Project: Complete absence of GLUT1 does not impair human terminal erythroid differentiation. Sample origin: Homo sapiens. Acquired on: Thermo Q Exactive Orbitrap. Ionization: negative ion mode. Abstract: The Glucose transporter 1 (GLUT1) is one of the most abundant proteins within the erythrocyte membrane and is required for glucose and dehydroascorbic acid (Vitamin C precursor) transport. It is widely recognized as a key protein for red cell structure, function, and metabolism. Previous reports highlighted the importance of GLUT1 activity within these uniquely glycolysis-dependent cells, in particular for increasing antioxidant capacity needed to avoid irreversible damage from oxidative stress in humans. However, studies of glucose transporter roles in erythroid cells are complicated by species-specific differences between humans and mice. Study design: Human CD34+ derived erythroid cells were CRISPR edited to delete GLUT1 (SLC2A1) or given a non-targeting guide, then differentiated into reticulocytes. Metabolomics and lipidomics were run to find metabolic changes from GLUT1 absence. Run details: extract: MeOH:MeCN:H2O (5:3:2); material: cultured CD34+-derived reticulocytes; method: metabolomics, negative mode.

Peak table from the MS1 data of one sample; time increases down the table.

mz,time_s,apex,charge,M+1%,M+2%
851.4709,178,7.8e3,-,-,-
395.2425,178,5.0e3,-,-,-
381.1738,179,3.1e4,-,-,-
427.2184,179,2.4e4,-,-,-
654.4612,179,2.3e4,-,-,-
431.2191,179,1.9e4,-,-,-
120.8952,179,1.7e4,-,-,-
591.3363,179,1.7e4,-,-,-
573.3098,179,1.2e4,-,-,-
279.1632,179,9.3e3,-,-,-
473.2201,179,8.5e3,-,-,-
393.2961,179,8.1e3,-,-,-
227.0143,179,7.6e3,-,-,-
452.2940,179,6.7e3,-,-,-
611.5434,179,4.3e4,1,38,-
159.0286,179,8.5e3,-,-,-
96.0075,179,7.2e3,-,-,-
745.1377,179,7.1e3,-,-,-
173.0627,179,5.6e3,-,-,-
130.0495,180,6.9e3,-,-,-
257.1390,180,6.7e3,-,-,-
139.9975,180,5.9e3,-,-,-
455.2650,180,1.4e4,-,-,-
491.2414,180,1.3e4,-,-,-
437.3036,180,9.6e3,-,-,-
259.1184,180,8.1e3,-,-,-
597.3679,181,1.3e4,-,-,-
95.0235,181,1.8e4,-,-,-
112.9977,181,8.1e3,-,-,-
68.0125,181,6.8e3,-,-,-
404.3276,181,1.1e4,-,-,-
299.2588,181,1.0e4,-,-,-
387.2933,181,9.9e3,-,-,-
367.2148,181,8.4e3,-,-,-
366.1653,181,8.0e3,-,-,-
722.9731,181,7.1e3,-,-,-
170.0447,181,6.9e3,-,-,-
144.1097,181,6.0e3,-,-,-
239.0931,182,1.3e4,-,-,-
130.9427,182,1.1e4,-,-,-
273.1342,182,1.1e4,-,-,-
113.0593,182,9.9e3,-,-,-
227.1647,182,8.8e3,-,-,-
229.1440,182,7.7e3,-,-,-
109.0392,182,6.6e3,-,-,-
240.0812,182,6.1e3,-,-,-
267.2327,182,1.8e4,-,-,-
307.2641,182,1.7e4,-,-,-
116.9613,182,6.2e3,-,-,-
487.2002,183,2.6e4,-,-,-
441.1953,183,2.3e4,-,-,-
501.2162,183,2.0e4,-,-,-
477.1719,183,1.8e4,-,-,-
619.4827,183,1.1e4,-,-,-
241.1077,183,1.0e4,-,-,-
243.1597,183,9.0e3,-,-,-
473.2198,183,8.3e3,-,-,-
135.9437,183,7.8e3,-,-,-
164.0341,183,6.7e3,-,-,-
427.2337,183,6.3e4,-,-,-
686.9715,183,1.9e4,-,-,-
475.3822,183,1.8e4,-,-,-
441.2493,183,6.1e4,-,-,-
417.2049,183,5.4e4,1,28,34
225.0245,183,2.8e4,-,-,-
819.5949,183,1.2e4,-,-,-
330.2911,183,1.2e4,-,-,-
475.3915,183,1.1e4,-,-,-
279.2327,183,1.0e4,-,-,-
867.4662,183,1.0e4,-,-,-
142.9235,183,9.6e3,-,-,-
155.1065,183,9.3e3,-,-,-
253.0929,183,8.8e3,-,-,-
213.0761,183,8.1e3,-,-,-
596.1201,183,7.4e3,-,-,-
271.1184,183,7.3e3,-,-,-
255.0873,183,6.9e3,-,-,-
378.3034,183,5.7e3,-,-,-
645.1298,184,5.5e4,1,56,67
297.0468,184,5.2e4,-,-,-
314.0774,184,3.7e4,-,-,-
315.0749,184,2.6e4,-,-,-
655.1592,184,1.4e4,-,-,-
98.9703,184,9.3e3,-,-,-
255.1963,184,8.4e3,-,-,-
267.1434,184,7.8e3,-,-,-
613.5593,184,7.5e3,-,-,-
183.1016,184,6.9e3,-,-,-
227.0918,184,6.4e3,-,-,-
311.2953,184,6.0e3,-,-,-
103.0385,184,8.2e3,-,-,-
97.9297,184,6.0e3,-,-,-
118.9312,185,4.0e4,-,-,-
214.8586,185,9.0e3,-,-,-
112.9977,185,7.8e3,-,-,-
279.1870,185,7.7e3,-,-,-
179.9879,185,7.7e3,-,-,-
224.0315,185,7.6e3,-,-,-
551.3623,185,6.3e3,-,-,-
152.0340,185,8.0e3,-,-,-
722.4725,185,7.3e3,-,-,-
136.9630,185,7.1e3,-,-,-
126.9035,185,1.5e4,-,-,-
125.8987,185,9.7e3,-,-,-
113.0229,185,7.4e3,-,-,-
599.5436,186,1.7e4,-,-,-
687.4743,186,1.0e4,-,-,-
141.0907,186,8.4e3,-,-,-
818.5297,186,7.5e3,-,-,-
231.1748,186,7.0e3,-,-,-
369.2582,187,7.9e3,-,-,-
84.0268,187,6.7e3,-,-,-
805.5790,187,2.0e4,1,46,-
331.2838,187,1.2e4,-,-,-
786.6725,187,9.9e3,-,-,-
611.3288,187,9.9e3,-,-,-
539.3252,187,9.7e3,-,-,-
692.9723,187,9.1e3,-,-,-
405.2858,187,8.5e3,-,-,-
243.1233,187,8.4e3,-,-,-
231.0868,187,8.3e3,-,-,-
161.0443,187,8.2e3,-,-,-
544.4500,187,2.8e4,1,37,-
537.3820,187,2.3e4,-,-,-
571.4686,187,1.1e4,-,-,-
271.2276,187,9.2e3,-,-,-
161.9344,187,9.0e3,-,-,-
473.2200,187,8.0e3,-,-,-
819.4951,187,7.7e3,-,-,-
243.1598,187,7.4e3,-,-,-
116.9612,187,7.2e3,-,-,-
368.2647,188,6.2e4,-,-,-
790.5392,188,5.0e4,-,-,-
118.9311,188,4.6e4,-,-,-
710.4703,188,4.5e4,-,-,-
703.5974,188,4.3e4,1,31,-
686.4689,188,3.9e4,-,-,-
287.9940,188,2.3e4,-,-,-
160.9102,188,2.0e4,-,-,-
554.4784,188,1.7e4,-,-,-
709.4629,188,1.5e4,2,87,-
119.9454,188,1.5e4,-,-,-
752.5206,188,1.4e4,-,-,-
831.5939,188,1.3e4,-,-,-
197.0134,188,1.2e4,-,-,-
843.5502,188,1.2e4,-,-,-
696.9568,188,1.2e4,-,-,-
146.9646,188,1.2e4,-,-,-
744.5523,188,1.1e4,-,-,-
705.9802,188,1.1e4,-,-,-
127.0386,188,1.1e4,-,-,-
596.3472,188,1.1e4,-,-,-
736.5262,188,1.1e4,-,-,-
487.4185,188,1.0e4,-,-,-
595.3723,188,9.3e3,-,-,-
571.1110,188,9.2e3,-,-,-
144.0441,188,9.0e3,-,-,-
159.0286,188,8.5e3,-,-,-
719.1488,188,8.4e3,-,-,-
128.9314,188,8.0e3,-,-,-
337.2052,188,7.4e3,-,-,-
90.0081,188,7.3e3,-,-,-
116.8923,188,6.4e3,-,-,-
211.1332,188,6.1e3,-,-,-
672.4527,188,1.1e4,-,-,-
769.5475,188,1.0e4,-,-,-
817.5336,188,8.8e3,-,-,-
112.0137,188,7.2e3,-,-,-
110.9742,189,2.0e4,-,-,-
643.5753,189,1.4e4,-,-,-
847.5817,189,1.1e4,-,-,-
700.9835,189,1.0e4,-,-,-
677.4491,189,9.8e3,-,-,-
162.9125,189,9.4e3,-,-,-
790.5964,189,9.0e3,-,-,-
443.2590,189,8.2e3,-,-,-
754.5755,189,8.1e3,-,-,-
228.2043,189,7.7e3,-,-,-
515.2811,189,7.5e3,-,-,-
221.0812,189,7.5e3,-,-,-
155.1065,189,7.3e3,-,-,-
395.2742,189,6.0e3,-,-,-
499.3788,189,3.3e4,-,-,-
393.2773,189,3.2e4,-,-,-
417.3221,189,2.8e4,-,-,-
403.3061,189,2.4e4,-,-,-
68.9941,189,2.3e4,-,-,-
158.9106,189,2.1e4,-,-,-
126.9344,189,1.2e4,-,-,-
236.0957,189,1.1e4,-,-,-
199.0966,189,9.4e3,-,-,-
111.0072,189,9.1e3,-,-,-
96.0075,189,8.6e3,-,-,-
227.0142,189,8.4e3,-,-,-
99.0071,189,8.4e3,-,-,-
170.0447,189,7.1e3,-,-,-
212.9984,189,1.3e4,-,-,-
113.0592,189,8.5e3,-,-,-
240.0809,189,7.5e3,-,-,-
500.3824,190,1.6e4,-,-,-
